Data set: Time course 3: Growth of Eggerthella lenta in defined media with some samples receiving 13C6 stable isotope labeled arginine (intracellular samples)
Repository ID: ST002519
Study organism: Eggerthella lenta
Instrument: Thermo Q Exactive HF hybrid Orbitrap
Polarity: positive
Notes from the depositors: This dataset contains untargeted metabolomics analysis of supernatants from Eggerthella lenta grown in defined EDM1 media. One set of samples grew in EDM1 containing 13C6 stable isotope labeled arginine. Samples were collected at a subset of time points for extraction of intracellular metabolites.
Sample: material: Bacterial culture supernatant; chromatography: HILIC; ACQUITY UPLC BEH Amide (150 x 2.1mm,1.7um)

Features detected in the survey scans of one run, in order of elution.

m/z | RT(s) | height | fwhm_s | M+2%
181.993 | 296 | 1.2e5 | 21 | -
144.976 | 296 | 1.0e5 | 29 | -
640.799 | 296 | 8.6e4 | 1 | -
115.964 | 296 | 7.4e4 | 14 | -
313.144 | 296 | 6.0e4 | 11 | -
99.969 | 296 | 5.1e4 | 9 | -
313.929 | 296 | 4.6e4 | 7 | -
159.027 | 296 | 4.5e4 | 15 | -
336.311 | 296 | 3.8e4 | 6 | -
88.022 | 296 | 3.1e4 | 10 | -
144.977 | 296 | 8.0e4 | 4 | -
118.943 | 296 | 7.5e4 | 46 | -
74.085 | 296 | 5.7e4 | 32 | -
128.082 | 296 | 5.2e4 | 7 | -
649.804 | 296 | 3.8e4 | 3 | -
392.247 | 296 | 3.6e4 | 7 | -
109.522 | 296 | 3.5e4 | 10 | -
149.023 | 296 | 3.1e4 | 6 | -
214.032 | 297 | 3.0e5 | 19 | -
260.151 | 297 | 6.8e4 | 107 | -
631.791 | 297 | 4.7e4 | 6 | -
213.213 | 297 | 1.5e5 | 8 | -
214.972 | 297 | 1.4e5 | 5 | -
649.402 | 297 | 6.3e4 | 4 | -
181.134 | 297 | 5.8e4 | 26 | -
649.603 | 297 | 4.6e4 | 2 | -
101.071 | 297 | 3.6e4 | 7 | -
195.399 | 297 | 3.5e4 | 4 | -
141.485 | 297 | 3.4e4 | 5 | -
197.168 | 298 | 9.1e4 | 14 | -
196.048 | 298 | 3.6e4 | 8 | -
73.089 | 298 | 3.0e4 | 5 | -
213.207 | 299 | 9.9e4 | 12 | -
74.085 | 299 | 4.7e4 | 15 | -
187.985 | 299 | 3.6e4 | 4 | -
144.950 | 299 | 3.3e4 | 47 | -
142.436 | 299 | 3.0e4 | 5 | -
658.409 | 300 | 8.8e4 | 4 | -
60.058 | 300 | 8.3e4 | 10 | -
165.114 | 300 | 5.4e4 | 26 | -
582.659 | 300 | 3.5e4 | 4 | -
109.076 | 300 | 3.4e4 | 3 | -
110.060 | 300 | 3.4e4 | 4 | -
215.105 | 300 | 1.3e5 | 9 | -
343.296 | 300 | 1.2e5 | 3 | -
198.196 | 300 | 9.3e4 | 21 | -
214.205 | 300 | 5.6e4 | 13 | -
675.817 | 300 | 5.1e4 | 4 | -
437.797 | 300 | 4.8e4 | 29 | -
181.170 | 300 | 4.3e4 | 16 | -
99.014 | 301 | 1.2e5 | 7 | -
196.156 | 301 | 9.6e4 | 5 | -
77.037 | 301 | 9.2e4 | 59 | -
188.107 | 301 | 3.1e4 | 4 | -
112.018 | 301 | 4.0e4 | 4 | -
462.147 | 302 | 4.8e4 | 8 | -
61.048 | 302 | 4.2e4 | 10 | -
217.098 | 302 | 6.7e4 | 39 | -
214.071 | 303 | 3.5e5 | 6 | -
110.522 | 303 | 8.0e4 | 23 | -
196.153 | 303 | 6.8e4 | 4 | -
141.948 | 303 | 6.3e4 | 6 | -
210.185 | 303 | 3.5e4 | 10 | -
337.121 | 303 | 2.8e4 | 2 | -
214.147 | 304 | 3.2e5 | 15 | -
198.177 | 304 | 2.7e5 | 17 | -
214.056 | 304 | 9.3e4 | 11 | -
97.973 | 304 | 4.9e4 | 7 | -
128.082 | 304 | 3.9e4 | 7 | -
320.884 | 304 | 3.5e4 | 7 | -
170.961 | 304 | 3.5e4 | 4 | -
180.150 | 304 | 3.5e4 | 10 | -
214.119 | 304 | 1.2e5 | 8 | -
198.197 | 304 | 7.7e4 | 4 | -
100.078 | 304 | 4.6e4 | 6 | -
343.212 | 304 | 4.5e4 | 24 | -
316.797 | 304 | 4.4e4 | 11 | -
603.209 | 304 | 4.0e4 | 4 | -
651.679 | 304 | 3.9e4 | 6 | -
161.973 | 304 | 3.6e4 | 9 | -
146.097 | 304 | 3.6e4 | 6 | -
113.164 | 305 | 3.5e5 | 5 | -
214.034 | 305 | 3.4e5 | 4 | -
88.112 | 305 | 2.4e5 | 43 | -
96.961 | 305 | 1.3e5 | 6 | -
131.974 | 305 | 1.3e5 | 74 | -
215.105 | 305 | 1.1e5 | 5 | -
141.928 | 305 | 7.2e4 | 15 | -
182.941 | 305 | 6.0e4 | 11 | -
162.009 | 305 | 5.6e4 | 3 | -
331.917 | 305 | 5.2e4 | 5 | -
146.027 | 305 | 4.6e4 | 7 | -
241.228 | 305 | 4.1e4 | 5 | -
146.988 | 305 | 4.0e4 | 8 | -
141.971 | 305 | 3.6e4 | 3 | -
338.342 | 305 | 3.4e4 | 6 | -
354.770 | 305 | 3.1e4 | 5 | -
141.952 | 305 | 2.1e5 | 16 | -
163.991 | 305 | 1.3e5 | 45 | -
183.985 | 305 | 9.3e4 | 5 | -
234.115 | 305 | 5.9e4 | 21 | -
168.920 | 305 | 4.6e4 | 13 | -
140.127 | 305 | 4.2e4 | 17 | -
313.929 | 305 | 3.5e4 | 4 | -
165.139 | 305 | 3.3e4 | 13 | -
68.994 | 305 | 3.2e4 | 14 | -
231.130 | 306 | 6.1e4 | 4 | -
87.004 | 306 | 9.7e4 | 7 | -
98.014 | 306 | 8.4e4 | 36 | -
624.888 | 306 | 6.7e4 | 4 | -
639.731 | 306 | 4.0e4 | 5 | -
632.059 | 306 | 3.7e4 | 4 | -
151.097 | 306 | 3.3e4 | 7 | -
158.081 | 306 | 3.2e4 | 17 | -
84.045 | 307 | 6.4e4 | 19 | -
206.067 | 307 | 4.3e4 | 12 | -
196.162 | 307 | 2.6e5 | 20 | -
182.978 | 307 | 2.1e5 | 11 | -
214.977 | 307 | 8.9e4 | 6 | -
74.108 | 307 | 5.8e4 | 16 | -
183.031 | 307 | 5.7e4 | 17 | -
617.717 | 307 | 4.9e4 | 2 | -
178.035 | 307 | 4.7e4 | 28 | -
228.232 | 307 | 4.7e4 | 11 | -
116.952 | 307 | 4.2e4 | 4 | -
183.001 | 307 | 3.9e4 | 8 | -
100.510 | 307 | 3.2e4 | 7 | -
71.972 | 307 | 3.1e4 | 16 | -
140.966 | 308 | 5.1e4 | 8 | -
161.026 | 308 | 3.2e4 | 7 | -
214.116 | 309 | 1.7e5 | 3 | -
215.104 | 309 | 1.1e5 | 17 | -
144.989 | 309 | 1.0e5 | 25 | -
97.076 | 309 | 1.0e5 | 12 | -
197.168 | 309 | 9.7e4 | 16 | -
184.540 | 309 | 8.8e4 | 32 | -
110.522 | 309 | 7.8e4 | 27 | -
196.118 | 309 | 6.2e4 | 23 | -
129.066 | 309 | 5.3e4 | 37 | -
182.939 | 309 | 4.7e4 | 31 | -
226.192 | 309 | 4.6e4 | 8 | -
223.054 | 309 | 4.3e4 | 14 | -
190.979 | 309 | 4.0e4 | 9 | -
176.144 | 309 | 3.9e4 | 3 | -
97.514 | 309 | 1.4e5 | 37 | -
129.102 | 309 | 1.1e5 | 83 | -
135.102 | 309 | 4.6e4 | 24 | -
146.027 | 309 | 4.5e4 | 58 | -
112.076 | 309 | 4.5e4 | 9 | -
371.316 | 309 | 3.6e4 | 26 | -
214.043 | 309 | 8.9e4 | 6 | -
214.131 | 309 | 7.9e4 | 19 | -
277.860 | 309 | 5.2e4 | 41 | -
78.042 | 309 | 4.9e4 | 13 | -
177.980 | 309 | 4.6e4 | 13 | -
237.232 | 309 | 4.6e4 | 19 | -
88.022 | 309 | 3.5e4 | 4 | -
140.992 | 309 | 3.2e4 | 17 | -
89.507 | 311 | 2.8e5 | 35 | -
214.064 | 311 | 1.6e5 | 6 | -
99.014 | 311 | 1.4e5 | 8 | -
213.975 | 311 | 5.7e4 | 22 | -
227.220 | 311 | 5.0e4 | 4 | -
97.040 | 311 | 3.9e4 | 33 | -
213.968 | 311 | 3.7e4 | 8 | -
124.112 | 311 | 3.6e4 | 4 | -
85.076 | 311 | 2.1e5 | 6 | -
142.004 | 311 | 1.9e5 | 26 | -
214.122 | 311 | 9.3e4 | 4 | -
109.023 | 311 | 8.0e4 | 4 | -
140.967 | 311 | 5.6e4 | 9 | -
404.816 | 311 | 3.9e4 | 10 | -
313.929 | 311 | 3.6e4 | 4 | -
99.948 | 311 | 3.2e4 | 15 | -
258.886 | 311 | 3.1e4 | 5 | -
141.971 | 311 | 3.0e4 | 6 | -
213.208 | 312 | 9.1e4 | 6 | -
113.107 | 313 | 2.0e5 | 60 | -
112.956 | 313 | 1.3e5 | 20 | -
77.999 | 313 | 8.8e4 | 28 | -
200.075 | 313 | 5.1e4 | 43 | -
632.227 | 313 | 4.7e4 | 3 | -
606.370 | 313 | 4.6e4 | 4 | -
178.159 | 313 | 4.5e4 | 24 | -
234.956 | 313 | 4.4e4 | 10 | -
213.161 | 313 | 4.1e4 | 5 | -
316.798 | 313 | 4.1e4 | 8 | -
542.700 | 313 | 4.0e4 | 7 | -
144.992 | 313 | 3.3e4 | 6 | -
97.933 | 313 | 3.2e4 | 9 | -
214.112 | 313 | 2.2e5 | 5 | -
214.050 | 313 | 1.1e5 | 6 | -
214.126 | 313 | 9.2e4 | 13 | -
144.976 | 313 | 8.6e4 | 30 | -
195.994 | 313 | 5.1e4 | 42 | -
74.109 | 313 | 4.6e4 | 8 | -
300.897 | 313 | 4.6e4 | 9 | -
336.803 | 313 | 4.4e4 | 44 | -
112.967 | 313 | 3.8e4 | 16 | -
462.147 | 313 | 3.6e4 | 7 | -
